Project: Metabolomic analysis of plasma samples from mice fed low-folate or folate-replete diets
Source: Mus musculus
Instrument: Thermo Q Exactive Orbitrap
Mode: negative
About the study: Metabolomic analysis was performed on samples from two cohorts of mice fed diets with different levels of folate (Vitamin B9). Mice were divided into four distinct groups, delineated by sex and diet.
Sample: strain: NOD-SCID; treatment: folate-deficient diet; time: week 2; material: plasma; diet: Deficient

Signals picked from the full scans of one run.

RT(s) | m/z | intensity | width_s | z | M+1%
579 | 222.805 | 4.4e4 | 8 | - | -
580 | 225.100 | 2.0e5 | 11 | 1 | 10
580 | 212.835 | 2.0e5 | 98 | - | -
580 | 99.045 | 8.7e4 | 30 | - | -
580 | 155.947 | 7.2e4 | 20 | - | -
580 | 265.020 | 6.8e4 | 12 | - | -
580 | 217.808 | 4.1e4 | 18 | - | -
580 | 141.092 | 4.1e4 | 78 | - | -
580 | 243.147 | 4.1e4 | 21 | - | -
581 | 210.932 | 2.1e5 | 24 | - | -
581 | 324.094 | 1.7e5 | 11 | 1 | 16
581 | 144.067 | 1.1e5 | 14 | - | -
581 | 174.955 | 9.7e4 | 19 | - | -
581 | 166.030 | 9.3e4 | 9 | - | -
581 | 122.968 | 5.1e4 | 22 | - | -
581 | 162.961 | 4.5e4 | 15 | - | -
581 | 207.037 | 4.4e4 | 34 | - | -
581 | 194.940 | 4.4e4 | 17 | - | -
582 | 286.912 | 2.8e5 | 17 | - | -
582 | 239.065 | 1.2e5 | 11 | - | -
582 | 288.909 | 1.2e5 | 18 | - | -
582 | 86.025 | 8.3e4 | 14 | - | -
582 | 261.073 | 7.9e4 | 12 | - | -
582 | 329.031 | 7.9e4 | 12 | - | -
582 | 298.914 | 4.4e4 | 13 | - | -
582 | 597.601 | 4.3e4 | 20 | 3 | 84
584 | 194.906 | 3.5e5 | 24 | - | -
584 | 116.929 | 1.2e5 | 28 | - | -
584 | 204.052 | 1.0e5 | 13 | - | -
584 | 310.903 | 8.9e4 | 15 | - | -
584 | 243.063 | 6.1e4 | 14 | - | -
584 | 156.944 | 5.9e4 | 19 | - | -
584 | 195.906 | 5.8e4 | 24 | - | -
584 | 161.057 | 5.6e4 | 13 | - | -
584 | 898.412 | 4.8e4 | 20 | - | -
585 | 251.032 | 1.9e5 | 9 | - | -
585 | 272.087 | 1.4e5 | 11 | - | -
585 | 199.073 | 1.1e5 | 12 | - | -
585 | 292.892 | 1.0e5 | 18 | - | -
585 | 255.039 | 4.3e4 | 8 | - | -
585 | 258.071 | 4.2e4 | 8 | - | -
586 | 896.910 | 2.4e5 | 18 | 2 | 85
586 | 265.083 | 1.8e5 | 11 | - | -
586 | 175.062 | 7.8e4 | 47 | - | -
586 | 79.957 | 7.0e4 | 14 | - | -
586 | 337.078 | 6.5e4 | 16 | - | -
586 | 209.935 | 6.1e4 | 22 | - | -
586 | 236.106 | 4.9e4 | 47 | - | -
586 | 206.047 | 4.5e4 | 17 | - | -
587 | 74.025 | 4.5e5 | 11 | - | -
587 | 235.067 | 1.7e5 | 7 | - | -
587 | 337.968 | 1.2e5 | 9 | - | -
587 | 233.925 | 1.1e5 | 17 | - | -
587 | 238.109 | 1.1e5 | 56 | - | -
587 | 239.141 | 1.1e5 | 56 | - | -
587 | 77.029 | 8.5e4 | 11 | - | -
587 | 193.036 | 8.0e4 | 24 | - | -
587 | 292.085 | 7.6e4 | 9 | - | -
587 | 253.042 | 7.4e4 | 7 | - | -
587 | 446.152 | 6.7e4 | 7 | - | -
587 | 173.057 | 5.6e4 | 8 | - | -
587 | 208.010 | 5.6e4 | 11 | - | -
587 | 284.991 | 5.0e4 | 9 | - | -
587 | 281.087 | 5.0e4 | 8 | - | -
587 | 315.124 | 4.6e4 | 7 | - | -
587 | 104.039 | 4.6e4 | 7 | - | -
587 | 307.115 | 4.5e4 | 15 | - | -
587 | 287.912 | 4.3e4 | 20 | - | -
587 | 144.016 | 4.1e4 | 8 | - | -
587 | 159.993 | 4.0e4 | 9 | - | -
587 | 215.093 | 3.9e4 | 51 | - | -
587 | 364.890 | 3.8e4 | 14 | - | -
588 | 293.176 | 3.3e5 | 50 | 1 | 20
588 | 282.008 | 2.1e5 | 8 | - | -
588 | 355.979 | 1.9e5 | 9 | 1 | 19
588 | 288.106 | 1.5e5 | 11 | - | -
588 | 144.028 | 1.1e5 | 9 | - | -
588 | 279.000 | 1.0e5 | 9 | - | -
588 | 182.013 | 8.7e4 | 8 | - | -
588 | 279.998 | 8.3e4 | 11 | - | -
588 | 234.922 | 8.1e4 | 15 | - | -
588 | 236.031 | 5.9e4 | 9 | - | -
588 | 238.040 | 5.7e4 | 7 | - | -
588 | 72.009 | 5.6e4 | 11 | - | -
588 | 308.043 | 5.2e4 | 9 | - | -
588 | 238.128 | 5.1e4 | 56 | - | -
588 | 148.062 | 4.7e4 | 8 | - | -
588 | 268.902 | 4.7e4 | 18 | - | -
588 | 359.986 | 3.8e4 | 8 | - | -
588 | 164.003 | 3.7e4 | 5 | - | -
588 | 231.982 | 3.6e4 | 8 | - | -
590 | 340.068 | 7.9e4 | 13 | - | -
590 | 189.041 | 7.3e4 | 20 | - | -
590 | 260.078 | 5.2e4 | 8 | - | -
590 | 221.155 | 4.8e4 | 26 | - | -
590 | 305.121 | 3.9e4 | 5 | - | -
590 | 461.160 | 3.7e4 | 26 | - | -
590 | 341.073 | 3.6e4 | 7 | - | -
591 | 301.114 | 1.9e5 | 7 | - | -
591 | 382.101 | 1.3e5 | 9 | 1 | 27
591 | 336.899 | 9.4e4 | 35 | - | -
591 | 329.125 | 9.3e4 | 53 | - | -
591 | 219.993 | 7.0e4 | 14 | - | -
591 | 279.085 | 5.7e4 | 7 | - | -
591 | 323.096 | 5.5e4 | 7 | - | -
591 | 273.071 | 5.3e4 | 7 | - | -
591 | 302.056 | 4.7e4 | 12 | - | -
591 | 388.014 | 4.7e4 | 8 | - | -
591 | 323.063 | 3.7e4 | 34 | - | -
592 | 139.007 | 3.5e5 | 19 | - | -
592 | 214.833 | 2.0e5 | 97 | - | -
592 | 295.094 | 3.9e4 | 11 | - | -
592 | 162.077 | 3.9e4 | 7 | - | -
593 | 102.056 | 2.6e5 | 11 | - | -
593 | 299.104 | 1.4e5 | 11 | - | -
593 | 397.989 | 1.0e5 | 11 | - | -
593 | 404.003 | 9.2e4 | 13 | - | -
593 | 326.026 | 8.6e4 | 9 | - | -
593 | 320.012 | 6.1e4 | 12 | - | -
593 | 381.080 | 4.3e4 | 7 | - | -
593 | 343.112 | 4.2e4 | 11 | - | -
593 | 483.138 | 3.8e4 | 8 | - | -
593 | 365.059 | 3.7e4 | 7 | - | -
594 | 151.057 | 4.5e5 | 11 | - | -
594 | 168.028 | 2.4e5 | 13 | - | -
594 | 107.067 | 2.3e5 | 9 | - | -
594 | 321.086 | 1.3e5 | 13 | - | -
594 | 321.096 | 1.1e5 | 8 | - | -
594 | 131.077 | 8.6e4 | 5 | - | -
594 | 327.110 | 7.0e4 | 8 | - | -
594 | 215.056 | 6.3e4 | 49 | - | -
594 | 408.021 | 6.0e4 | 15 | - | -
594 | 327.156 | 5.9e4 | 7 | - | -
594 | 315.082 | 5.0e4 | 9 | - | -
594 | 349.126 | 4.7e4 | 7 | - | -
594 | 411.127 | 4.6e4 | 8 | - | -
594 | 386.181 | 4.3e4 | 13 | - | -
594 | 343.077 | 4.3e4 | 7 | - | -
594 | 131.123 | 4.1e4 | 8 | - | -
594 | 299.057 | 3.7e4 | 9 | - | -
595 | 343.124 | 3.4e5 | 9 | 1 | 13
595 | 349.138 | 3.3e5 | 9 | 1 | 8
595 | 371.120 | 1.7e5 | 9 | - | -
595 | 365.106 | 1.6e5 | 9 | 1 | 20
595 | 157.062 | 1.3e5 | 12 | - | -
595 | 129.033 | 8.9e4 | 9 | - | -
595 | 133.046 | 7.8e4 | 9 | - | -
595 | 197.074 | 6.6e4 | 13 | - | -
595 | 354.153 | 6.4e4 | 14 | - | -
595 | 151.063 | 5.8e4 | 8 | - | -
595 | 562.184 | 5.7e4 | 7 | - | -
595 | 178.060 | 5.0e4 | 13 | - | -
595 | 144.046 | 3.9e4 | 87 | - | -
597 | 348.054 | 4.0e5 | 13 | 1 | 12
597 | 130.051 | 3.9e5 | 6 | 1 | 7
597 | 306.077 | 1.8e5 | 27 | - | -
597 | 175.086 | 1.4e5 | 9 | - | -
597 | 132.080 | 1.1e5 | 11 | - | -
597 | 191.057 | 1.1e5 | 26 | - | -
597 | 426.032 | 9.5e4 | 14 | - | -
597 | 356.040 | 8.5e4 | 11 | - | -
597 | 387.141 | 7.2e4 | 8 | - | -
597 | 546.250 | 6.4e4 | 7 | - | -
597 | 230.046 | 5.8e4 | 14 | - | -
597 | 321.142 | 5.2e4 | 7 | - | -
597 | 216.052 | 4.2e4 | 14 | - | -
597 | 229.083 | 3.7e4 | 7 | - | -
597 | 252.037 | 3.7e4 | 12 | - | -
597 | 254.061 | 3.7e4 | 11 | - | -
598 | 132.030 | 3.2e5 | 4 | - | -
598 | 385.177 | 1.9e5 | 12 | - | -
598 | 568.246 | 1.3e5 | 8 | 1 | 24
598 | 393.149 | 1.1e5 | 11 | - | -
598 | 114.936 | 1.1e5 | 28 | - | -
598 | 269.076 | 6.5e4 | 12 | - | -
598 | 516.205 | 6.0e4 | 12 | - | -
598 | 582.255 | 5.7e4 | 8 | - | -
598 | 339.094 | 4.1e4 | 13 | - | -
599 | 185.057 | 1.5e5 | 11 | - | -
599 | 156.031 | 7.7e4 | 13 | - | -
599 | 214.069 | 4.9e4 | 9 | - | -
599 | 415.131 | 3.6e4 | 9 | - | -
599 | 268.050 | 3.6e4 | 8 | - | -
600 | 130.051 | 4.4e5 | 6 | 1 | 7
600 | 283.105 | 3.3e5 | 11 | 1 | 13
600 | 236.063 | 2.0e5 | 14 | - | -
600 | 300.050 | 1.9e5 | 12 | - | -
600 | 177.041 | 1.7e5 | 16 | - | -
600 | 212.045 | 8.5e4 | 13 | - | -
600 | 203.068 | 5.0e4 | 11 | - | -
600 | 363.133 | 3.9e4 | 13 | - | -
600 | 244.130 | 3.7e4 | 6 | - | -
601 | 142.051 | 1.9e5 | 11 | - | -
601 | 357.140 | 8.0e4 | 5 | - | -
601 | 379.122 | 7.5e4 | 6 | - | -
601 | 155.035 | 6.4e4 | 9 | - | -
601 | 267.072 | 5.5e4 | 14 | - | -
601 | 302.035 | 5.2e4 | 12 | - | -
601 | 305.087 | 4.9e4 | 9 | - | -
601 | 111.045 | 4.6e4 | 26 | - | -
601 | 288.909 | 4.4e4 | 5 | - | -
602 | 182.044 | 1.6e5 | 8 | - | -
602 | 334.119 | 1.6e5 | 6 | - | -
602 | 137.036 | 8.1e4 | 8 | - | -
602 | 356.101 | 6.0e4 | 5 | - | -
602 | 257.925 | 4.8e4 | 32 | - | -
602 | 186.041 | 4.5e4 | 14 | - | -
602 | 329.109 | 4.2e4 | 6 | - | -
602 | 194.940 | 4.1e4 | 8 | - | -
604 | 92.048 | 3.7e5 | 8 | - | -
604 | 133.028 | 1.6e5 | 8 | - | -
604 | 258.921 | 1.5e5 | 35 | - | -
604 | 115.004 | 1.1e5 | 13 | - | -
604 | 154.012 | 9.5e4 | 6 | - | -
604 | 277.057 | 5.1e4 | 28 | - | -
604 | 390.982 | 4.2e4 | 8 | - | -
605 | 136.038 | 3.3e5 | 8 | - | -
605 | 119.017 | 1.7e5 | 8 | - | -
605 | 245.013 | 1.6e5 | 13 | - | -
605 | 388.984 | 1.5e5 | 6 | - | -
605 | 297.071 | 1.3e5 | 6 | - | -
605 | 119.030 | 1.2e5 | 7 | - | -
605 | 139.045 | 1.1e5 | 6 | - | -
605 | 136.044 | 1.0e5 | 8 | - | -
605 | 199.016 | 6.3e4 | 6 | - | -
605 | 624.148 | 5.8e4 | 14 | - | -
605 | 311.007 | 5.7e4 | 5 | - | -
605 | 320.092 | 5.0e4 | 5 | - | -
605 | 206.047 | 4.2e4 | 6 | - | -
605 | 243.063 | 3.7e4 | 8 | - | -
605 | 174.997 | 3.7e4 | 5 | - | -
606 | 278.053 | 1.2e5 | 6 | - | -
606 | 190.019 | 1.0e5 | 9 | - | -
606 | 261.039 | 9.2e4 | 8 | - | -
606 | 262.987 | 6.6e4 | 5 | - | -
606 | 372.972 | 5.3e4 | 5 | - | -
606 | 309.081 | 5.2e4 | 25 | - | -
606 | 235.995 | 5.1e4 | 7 | - | -
606 | 252.019 | 5.0e4 | 16 | - | -
606 | 264.026 | 4.4e4 | 5 | - | -
606 | 290.100 | 4.0e4 | 13 | - | -
606 | 335.063 | 3.7e4 | 9 | - | -
607 | 374.874 | 4.1e5 | 6 | 1 | 19
607 | 238.927 | 3.3e5 | 5 | - | -
607 | 332.918 | 2.7e5 | 6 | - | -
607 | 392.885 | 2.5e5 | 5 | - | -
607 | 297.896 | 2.2e5 | 6 | - | -
607 | 256.071 | 2.0e5 | 6 | - | -
607 | 241.005 | 1.9e5 | 7 | - | -
607 | 298.894 | 1.8e5 | 5 | - | -
607 | 410.895 | 1.5e5 | 5 | - | -
607 | 248.984 | 1.4e5 | 7 | - | -
607 | 326.962 | 1.3e5 | 6 | - | -
607 | 315.907 | 1.3e5 | 5 | - | -
607 | 282.969 | 1.1e5 | 5 | - | -
607 | 316.904 | 9.3e4 | 5 | - | -
607 | 254.940 | 9.1e4 | 6 | - | -
607 | 470.861 | 7.0e4 | 5 | - | -
607 | 74.025 | 5.4e4 | 33 | - | -
607 | 240.001 | 5.1e4 | 8 | - | -
607 | 219.919 | 4.9e4 | 7 | - | -
607 | 260.126 | 4.0e4 | 7 | - | -
607 | 266.034 | 3.9e4 | 5 | - | -
608 | 423.092 | 2.2e5 | 8 | - | -
608 | 212.963 | 1.2e5 | 9 | - | -
608 | 396.027 | 6.2e4 | 13 | - | -
608 | 318.912 | 5.0e4 | 13 | - | -
610 | 360.868 | 4.0e5 | 14 | - | -
610 | 252.989 | 2.0e5 | 8 | - | -
610 | 274.971 | 1.9e5 | 9 | - | -
610 | 312.956 | 1.5e5 | 7 | - | -
610 | 294.945 | 1.1e5 | 7 | - | -
610 | 420.835 | 1.1e5 | 12 | - | -
610 | 80.972 | 1.0e5 | 4 | - | -
610 | 229.012 | 1.0e5 | 11 | - | -
610 | 284.896 | 6.7e4 | 14 | - | -
610 | 378.935 | 4.3e4 | 9 | - | -
610 | 426.869 | 3.6e4 | 9 | - | -
611 | 342.858 | 1.9e5 | 12 | - | -
611 | 180.900 | 1.7e5 | 12 | - | -
611 | 80.977 | 1.2e5 | 11 | - | -
611 | 254.034 | 9.0e4 | 11 | - | -
611 | 276.934 | 9.0e4 | 8 | - | -
611 | 356.953 | 8.0e4 | 6 | - | -
611 | 80.994 | 6.3e4 | 13 | - | -
611 | 412.852 | 5.4e4 | 11 | - | -
611 | 354.912 | 5.3e4 | 7 | - | -
611 | 264.880 | 4.6e4 | 11 | - | -
611 | 380.899 | 4.4e4 | 6 | - | -
611 | 324.851 | 3.9e4 | 7 | - | -
611 | 484.806 | 3.7e4 | 7 | - | -
611 | 200.904 | 3.7e4 | 12 | - | -
611 | 358.917 | 3.7e4 | 5 | - | -
612 | 223.923 | 4.0e5 | 12 | - | -
612 | 244.906 | 3.3e5 | 9 | - | -
612 | 262.916 | 1.7e5 | 14 | - | -
612 | 287.895 | 1.4e5 | 9 | - | -
612 | 326.888 | 1.3e5 | 9 | - | -
612 | 82.979 | 1.1e5 | 11 | - | -
612 | 350.879 | 8.7e4 | 8 | - | -
612 | 428.845 | 8.6e4 | 5 | - | -
612 | 330.903 | 7.5e4 | 8 | - | -
612 | 322.883 | 7.3e4 | 11 | - | -
612 | 390.870 | 6.2e4 | 5 | - | -
612 | 269.804 | 5.7e4 | 8 | - | -
612 | 390.859 | 5.5e4 | 7 | - | -
612 | 267.806 | 5.1e4 | 9 | - | -
612 | 386.854 | 4.9e4 | 9 | - | -
612 | 416.856 | 4.4e4 | 6 | - | -
612 | 120.967 | 4.3e4 | 16 | - | -
612 | 478.009 | 4.0e4 | 9 | - | -
612 | 404.865 | 3.8e4 | 7 | - | -
613 | 173.009 | 4.6e5 | 15 | 1 | 11
613 | 266.921 | 4.5e5 | 8 | - | -
613 | 288.903 | 4.4e5 | 11 | - | -
613 | 308.878 | 4.0e5 | 9 | - | -
613 | 350.867 | 3.7e5 | 7 | - | -
613 | 205.913 | 3.1e5 | 12 | 1 | 20
613 | 268.885 | 2.2e5 | 9 | - | -
613 | 206.910 | 2.1e5 | 12 | - | -
613 | 370.885 | 1.5e5 | 8 | - | -
613 | 370.873 | 1.3e5 | 11 | - | -
613 | 312.892 | 1.3e5 | 8 | - | -
613 | 102.957 | 1.2e5 | 18 | - | -
613 | 248.920 | 1.2e5 | 11 | - | -
613 | 169.908 | 1.2e5 | 11 | - | -
613 | 424.840 | 1.2e5 | 8 | - | -
613 | 288.892 | 1.0e5 | 9 | - | -
613 | 408.858 | 1.0e5 | 12 | - | -
613 | 392.867 | 1.0e5 | 12 | - | -
613 | 186.903 | 8.4e4 | 12 | - | -
613 | 372.849 | 8.1e4 | 7 | - | -
613 | 406.829 | 7.3e4 | 7 | - | -
613 | 178.874 | 6.5e4 | 14 | - | -
613 | 404.876 | 6.5e4 | 8 | - | -
613 | 171.906 | 6.0e4 | 9 | - | -
613 | 348.903 | 6.0e4 | 8 | - | -
613 | 368.844 | 5.9e4 | 7 | - | -
613 | 241.095 | 5.1e4 | 15 | - | -
613 | 474.849 | 4.9e4 | 11 | - | -
613 | 412.841 | 4.9e4 | 6 | - | -
613 | 394.874 | 4.6e4 | 6 | - | -
613 | 845.579 | 4.5e4 | 32 | - | -
613 | 144.946 | 4.2e4 | 9 | - | -
613 | 410.834 | 3.9e4 | 6 | - | -
614 | 348.891 | 3.6e5 | 12 | 1 | 13
614 | 292.063 | 3.2e5 | 16 | - | -
614 | 244.939 | 2.4e5 | 9 | - | -
614 | 73.030 | 1.6e5 | 21 | - | -
614 | 364.873 | 1.4e5 | 9 | - | -
614 | 266.909 | 1.3e5 | 9 | - | -
614 | 164.961 | 9.9e4 | 9 | - | -
614 | 200.913 | 8.3e4 | 11 | - | -
614 | 120.955 | 7.2e4 | 18 | - | -
614 | 476.823 | 6.7e4 | 8 | - | -
614 | 240.935 | 6.5e4 | 11 | - | -
614 | 296.948 | 6.4e4 | 12 | - | -
614 | 388.835 | 4.7e4 | 7 | - | -
614 | 154.999 | 4.7e4 | 12 | - | -
614 | 490.828 | 4.1e4 | 9 | - | -
615 | 283.890 | 3.8e5 | 12 | - | -
615 | 326.898 | 2.7e5 | 12 | 1 | 11
615 | 284.888 | 2.2e5 | 14 | - | -
615 | 300.901 | 2.1e5 | 14 | - | -
615 | 206.921 | 8.7e4 | 16 | - | -
615 | 162.953 | 7.1e4 | 11 | - | -
615 | 325.902 | 7.1e4 | 12 | - | -
615 | 304.877 | 5.5e4 | 11 | - | -
615 | 222.913 | 5.4e4 | 13 | - | -
615 | 162.890 | 5.1e4 | 13 | - | -
615 | 430.852 | 4.7e4 | 7 | - | -
615 | 308.887 | 4.1e4 | 9 | - | -
615 | 343.857 | 3.7e4 | 9 | - | -
615 | 258.878 | 3.6e4 | 12 | - | -
617 | 160.949 | 1.7e5 | 19 | - | -
617 | 361.868 | 7.3e4 | 12 | - | -
617 | 362.865 | 6.5e4 | 12 | - | -
617 | 366.881 | 5.8e4 | 15 | - | -
617 | 400.871 | 4.6e4 | 16 | - | -
617 | 460.051 | 4.5e4 | 8 | - | -
617 | 474.836 | 4.2e4 | 8 | - | -
617 | 224.879 | 3.6e4 | 8 | - | -
618 | 356.087 | 2.4e5 | 8 | - | -
618 | 340.904 | 1.8e5 | 16 | 1 | 24
618 | 378.069 | 1.5e5 | 9 | - | -
618 | 256.094 | 1.5e5 | 11 | - | -
618 | 262.926 | 1.5e5 | 16 | - | -
618 | 398.043 | 9.8e4 | 6 | - | -
618 | 418.882 | 6.9e4 | 8 | - | -
618 | 314.959 | 6.0e4 | 15 | - | -
618 | 136.933 | 5.8e4 | 19 | - | -
618 | 339.908 | 4.9e4 | 18 | - | -
618 | 313.993 | 4.8e4 | 8 | - | -
618 | 270.019 | 4.4e4 | 24 | - | -
618 | 184.927 | 4.1e4 | 13 | - | -
618 | 261.930 | 4.1e4 | 15 | - | -
618 | 284.137 | 3.8e4 | 11 | - | -
619 | 159.952 | 2.8e5 | 19 | - | -
619 | 322.893 | 8.8e4 | 15 | - | -
619 | 142.949 | 8.8e4 | 15 | - | -
